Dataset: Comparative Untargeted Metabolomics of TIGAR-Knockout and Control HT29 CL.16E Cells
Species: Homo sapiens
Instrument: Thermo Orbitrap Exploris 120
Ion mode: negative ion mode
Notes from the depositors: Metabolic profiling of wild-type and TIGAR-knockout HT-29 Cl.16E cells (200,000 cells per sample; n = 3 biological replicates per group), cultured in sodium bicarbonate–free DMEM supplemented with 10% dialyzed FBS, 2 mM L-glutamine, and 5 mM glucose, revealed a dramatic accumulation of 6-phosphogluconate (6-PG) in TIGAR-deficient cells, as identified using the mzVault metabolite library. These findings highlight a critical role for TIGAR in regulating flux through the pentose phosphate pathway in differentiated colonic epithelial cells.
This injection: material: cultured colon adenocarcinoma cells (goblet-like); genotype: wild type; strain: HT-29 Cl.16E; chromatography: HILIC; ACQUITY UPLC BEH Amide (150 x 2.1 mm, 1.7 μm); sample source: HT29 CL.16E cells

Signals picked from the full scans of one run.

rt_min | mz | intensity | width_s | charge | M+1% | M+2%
6.20 | 542.928 | 1.1e6 | 4 | 1 | 12 | -
6.21 | 154.975 | 1.3e6 | 4 | - | - | -
6.21 | 88.040 | 8.0e5 | 32 | - | - | -
6.21 | 182.059 | 2.8e6 | 3 | - | - | -
6.21 | 112.052 | 2.2e6 | 39 | - | - | -
6.21 | 524.958 | 9.6e5 | 5 | 1 | 19 | 12
6.22 | 502.989 | 1.4e6 | 5 | - | - | -
6.22 | 176.936 | 8.9e5 | 4 | - | - | -
6.22 | 164.955 | 2.4e6 | 5 | - | - | -
6.22 | 542.969 | 1.7e6 | 5 | 1 | 23 | 15
6.22 | 525.942 | 1.4e6 | 6 | 1 | 24 | 12
6.23 | 503.973 | 1.6e6 | 5 | 1 | 11 | 5
6.23 | 520.999 | 1.0e6 | 4 | - | - | -
6.23 | 112.961 | 1.6e6 | 3 | - | - | -
6.24 | 134.047 | 1.4e6 | 12 | - | - | -
6.25 | 609.082 | 1.0e6 | 25 | 1 | 24 | -
6.25 | 443.140 | 9.6e5 | 5 | 1 | 23 | -
6.26 | 166.975 | 5.4e5 | 26 | - | - | -
6.26 | 174.937 | 5.3e5 | 15 | - | - | -
6.27 | 96.960 | 1.8e6 | 5 | - | - | -
6.27 | 372.960 | 5.8e5 | 6 | - | - | -
6.27 | 394.930 | 4.5e5 | 5 | - | - | -
6.27 | 425.130 | 4.4e5 | 4 | - | - | -
6.28 | 176.936 | 1.4e6 | 4 | - | - | -
6.29 | 112.961 | 1.6e6 | 3 | - | - | -
6.29 | 172.958 | 1.4e6 | 5 | - | - | -
6.29 | 154.975 | 2.2e6 | 6 | - | - | -
6.29 | 196.895 | 2.0e6 | 2 | - | - | -
6.30 | 96.960 | 2.1e6 | 2 | - | - | -
6.30 | 236.903 | 3.6e6 | 19 | - | - | -
6.31 | 164.955 | 2.5e6 | 2 | - | - | -
6.31 | 254.913 | 2.8e6 | 18 | - | - | -
6.31 | 314.880 | 2.5e6 | 20 | - | - | -
6.31 | 176.936 | 1.5e6 | 7 | - | - | -
6.31 | 306.040 | 9.3e5 | 27 | - | - | -
6.31 | 334.880 | 4.5e5 | 10 | - | - | -
6.32 | 216.957 | 4.6e5 | 28 | - | - | -
6.32 | 501.931 | 9.7e5 | 4 | 1 | 19 | 11
6.33 | 298.913 | 2.2e6 | 5 | - | - | -
6.33 | 479.961 | 1.1e6 | 4 | 1 | 13 | -
6.33 | 320.882 | 7.5e5 | 5 | 1 | 15 | 13
6.33 | 296.882 | 7.2e5 | 6 | 1 | 19 | 16
6.33 | 519.942 | 1.1e6 | 4 | 1 | 23 | 14
6.33 | 325.184 | 8.1e5 | 47 | - | - | -
6.33 | 502.915 | 7.1e5 | 4 | 1 | 22 | -
6.33 | 497.972 | 6.2e5 | 4 | - | - | -
6.33 | 256.902 | 4.5e5 | 5 | - | - | -
6.34 | 296.870 | 1.9e6 | 18 | - | - | -
6.34 | 274.872 | 1.7e6 | 24 | - | - | -
6.34 | 374.846 | 1.5e6 | 19 | 1 | 17 | 6
6.34 | 480.945 | 1.1e6 | 4 | 1 | 13 | -
6.34 | 96.960 | 2.2e6 | 4 | - | - | -
6.35 | 251.470 | 1.8e6 | 3 | - | - | -
6.35 | 272.973 | 5.9e5 | 3 | 2 | 17 | -
6.36 | 481.977 | 3.0e6 | 3 | 1 | 10 | -
6.36 | 172.958 | 1.6e6 | 4 | - | - | -
6.36 | 503.947 | 1.4e6 | 3 | 1 | 25 | 14
6.36 | 434.813 | 4.6e5 | 15 | - | - | -
6.36 | 300.458 | 4.3e5 | 3 | - | - | -
6.37 | 338.988 | 8.5e5 | 58 | - | - | -
6.37 | 352.849 | 4.8e5 | 23 | - | - | -
6.38 | 173.009 | 1.1e6 | 16 | - | - | -
6.38 | 136.965 | 4.7e6 | 2 | 1 | 3 | -
6.38 | 96.960 | 1.8e6 | 3 | - | - | -
6.38 | 214.942 | 1.8e6 | 29 | - | - | -
6.38 | 336.877 | 4.4e5 | 5 | - | - | -
6.39 | 136.965 | 4.8e6 | 8 | - | - | -
6.39 | 198.033 | 1.2e6 | 8 | - | - | -
6.40 | 164.955 | 2.6e6 | 8 | - | - | -
6.40 | 154.975 | 2.2e6 | 11 | - | - | -
6.41 | 135.945 | 1.8e6 | 11 | - | - | -
6.41 | 310.930 | 8.7e5 | 31 | - | - | -
6.42 | 172.958 | 1.9e6 | 4 | - | - | -
6.42 | 176.936 | 1.2e6 | 3 | - | - | -
6.42 | 173.009 | 1.0e6 | 4 | - | - | -
6.42 | 154.947 | 2.2e6 | 12 | - | - | -
6.42 | 339.199 | 1.0e6 | 48 | 1 | 26 | -
6.43 | 232.952 | 1.3e6 | 27 | - | - | -
6.44 | 144.967 | 6.7e5 | 1 | - | - | -
6.44 | 192.911 | 6.0e5 | 12 | - | - | -
6.45 | 112.961 | 1.7e6 | 6 | - | - | -
6.45 | 165.019 | 4.6e5 | 60 | - | - | -
6.46 | 116.929 | 1.3e6 | 14 | - | - | -
6.46 | 198.033 | 1.2e6 | 3 | - | - | -
6.47 | 154.947 | 2.2e6 | 3 | - | - | -
6.47 | 154.975 | 1.9e6 | 1 | - | - | -
6.48 | 112.961 | 1.5e6 | 1 | - | - | -
6.48 | 196.994 | 8.9e5 | 16 | - | - | -
6.49 | 112.961 | 1.6e6 | 1 | - | - | -
6.50 | 135.945 | 2.1e6 | 2 | - | - | -
6.50 | 196.895 | 1.9e6 | 4 | - | - | -
6.50 | 176.936 | 1.0e6 | 7 | - | - | -
6.50 | 198.983 | 4.9e5 | 19 | - | - | -
6.50 | 137.941 | 9.9e5 | 36 | - | - | -
6.50 | 133.014 | 9.2e5 | 14 | - | - | -
6.51 | 172.958 | 2.4e6 | 5 | - | - | -
6.51 | 173.009 | 1.0e6 | 5 | - | - | -
6.51 | 336.928 | 5.4e5 | 37 | - | - | -
6.51 | 154.947 | 2.6e6 | 5 | - | - | -
6.51 | 235.913 | 1.4e6 | 41 | - | - | -
6.51 | 330.902 | 1.1e6 | 36 | - | - | -
6.51 | 408.879 | 4.6e5 | 32 | - | - | -
6.52 | 164.955 | 2.5e6 | 4 | - | - | -
6.52 | 112.961 | 1.7e6 | 8 | - | - | -
6.52 | 198.033 | 1.1e6 | 9 | - | - | -
6.52 | 154.975 | 1.6e6 | 2 | - | - | -
6.52 | 96.960 | 1.2e6 | 4 | - | - | -
6.53 | 89.043 | 6.7e5 | 22 | - | - | -
6.54 | 202.079 | 1.3e6 | 27 | - | - | -
6.54 | 89.024 | 6.9e5 | 23 | - | - | -
6.56 | 314.888 | 5.1e5 | 35 | - | - | -
6.56 | 312.891 | 4.7e6 | 39 | - | - | -
6.56 | 135.945 | 2.2e6 | 4 | - | - | -
6.56 | 372.857 | 1.6e6 | 34 | - | - | -
6.56 | 313.891 | 7.5e5 | 37 | - | - | -
6.58 | 294.881 | 3.2e6 | 40 | - | - | -
6.58 | 175.947 | 4.5e5 | 39 | - | - | -
6.58 | 135.945 | 2.0e6 | 2 | - | - | -
6.58 | 154.975 | 1.7e6 | 4 | - | - | -
6.58 | 236.910 | 9.3e5 | 38 | - | - | -
6.59 | 198.983 | 5.2e5 | 6 | - | - | -
6.59 | 133.014 | 9.1e5 | 7 | - | - | -
6.60 | 135.945 | 1.9e6 | 1 | - | - | -
6.61 | 154.975 | 1.7e6 | 2 | - | - | -
6.61 | 252.924 | 3.3e6 | 40 | - | - | -
6.61 | 154.947 | 2.8e6 | 1 | - | - | -
6.61 | 390.868 | 9.4e5 | 38 | - | - | -
6.61 | 176.936 | 6.5e5 | 15 | - | - | -
6.62 | 182.967 | 7.3e5 | 1 | 1 | 7 | 14
6.63 | 196.994 | 1.0e6 | 2 | - | - | -
6.63 | 192.911 | 7.2e5 | 5 | - | - | -
6.64 | 154.975 | 1.4e6 | 1 | - | - | -
6.65 | 164.955 | 2.9e6 | 15 | - | - | -
6.65 | 112.961 | 1.6e6 | 2 | - | - | -
6.66 | 154.975 | 1.4e6 | 2 | - | - | -
6.66 | 88.988 | 4.4e5 | 28 | - | - | -
6.67 | 116.929 | 1.6e6 | 12 | - | - | -
6.67 | 135.945 | 1.5e6 | 2 | - | - | -
6.67 | 196.994 | 1.0e6 | 1 | - | - | -
6.68 | 196.895 | 1.2e6 | 1 | - | - | -
6.69 | 112.961 | 1.6e6 | 1 | - | - | -
6.70 | 135.945 | 1.6e6 | 2 | - | - | -
6.70 | 196.994 | 1.0e6 | 2 | - | - | -
6.70 | 89.024 | 7.1e5 | 21 | - | - | -
6.72 | 135.945 | 1.7e6 | 1 | - | - | -
6.72 | 154.975 | 1.2e6 | 5 | - | - | -
6.72 | 198.033 | 1.0e6 | 6 | - | - | -
6.72 | 605.194 | 6.5e5 | 4 | 1 | 28 | -
6.73 | 192.911 | 7.7e5 | 6 | - | - | -
6.73 | 135.945 | 1.7e6 | 2 | - | - | -
6.73 | 295.880 | 5.1e5 | 38 | - | - | -
6.74 | 202.079 | 1.1e6 | 9 | - | - | -
6.74 | 198.983 | 4.3e5 | 6 | - | - | -
6.74 | 154.947 | 3.4e6 | 9 | - | - | -
6.75 | 196.895 | 1.1e6 | 7 | - | - | -
6.75 | 176.895 | 6.0e5 | 27 | - | - | -
6.75 | 196.994 | 1.1e6 | 2 | - | - | -
6.75 | 173.009 | 1.0e6 | 8 | - | - | -
6.76 | 198.033 | 1.1e6 | 3 | - | - | -
6.77 | 192.911 | 6.6e5 | 2 | - | - | -
6.77 | 198.983 | 4.5e5 | 2 | - | - | -
6.79 | 154.947 | 3.9e6 | 2 | - | - | -
6.79 | 112.961 | 1.6e6 | 3 | - | - | -
6.79 | 192.911 | 6.8e5 | 1 | - | - | -
6.79 | 134.047 | 6.3e5 | 18 | - | - | -
6.80 | 114.958 | 5.6e5 | 15 | - | - | -
6.80 | 172.958 | 2.9e6 | 2 | - | - | -
6.80 | 89.043 | 5.4e5 | 4 | - | - | -
6.81 | 95.980 | 1.3e6 | 44 | - | - | -
6.81 | 154.975 | 1.0e6 | 6 | - | - | -
6.81 | 192.911 | 7.8e5 | 3 | - | - | -
6.81 | 112.052 | 1.8e6 | 27 | - | - | -
6.82 | 133.014 | 8.4e5 | 11 | - | - | -
6.82 | 198.033 | 1.0e6 | 3 | - | - | -
6.83 | 154.947 | 3.6e6 | 3 | - | - | -
6.83 | 172.958 | 3.3e6 | 2 | - | - | -
6.83 | 196.994 | 1.2e6 | 5 | - | - | -
6.83 | 198.983 | 4.8e5 | 13 | - | - | -
6.86 | 196.895 | 8.5e5 | 1 | - | - | -
6.87 | 196.994 | 1.3e6 | 3 | - | - | -
6.87 | 258.950 | 1.2e6 | 43 | - | - | -
6.88 | 173.009 | 8.2e5 | 16 | 1 | 8 | -
6.88 | 192.911 | 6.9e5 | 2 | - | - | -
6.88 | 89.043 | 5.8e5 | 7 | - | - | -
6.88 | 196.895 | 8.1e5 | 5 | - | - | -
6.88 | 88.988 | 4.6e5 | 17 | - | - | -
6.89 | 154.947 | 4.3e6 | 3 | - | - | -
6.90 | 146.046 | 5.5e5 | 3 | - | - | -
6.91 | 112.961 | 1.6e6 | 5 | - | - | -
6.91 | 198.033 | 1.1e6 | 3 | - | - | -
6.91 | 179.056 | 6.7e5 | 28 | - | - | -
6.91 | 111.009 | 3.6e6 | 8 | - | - | -
6.91 | 116.929 | 2.1e6 | 15 | - | - | -
6.93 | 89.024 | 6.0e5 | 2 | - | - | -
6.93 | 195.906 | 2.2e6 | 49 | 1 | 11 | 3
6.93 | 304.061 | 1.7e6 | 51 | - | - | -
6.93 | 88.040 | 6.1e5 | 30 | - | - | -
6.93 | 176.895 | 6.0e5 | 12 | - | - | -
6.93 | 196.994 | 1.9e6 | 3 | - | - | -
6.93 | 192.911 | 7.3e5 | 11 | - | - | -
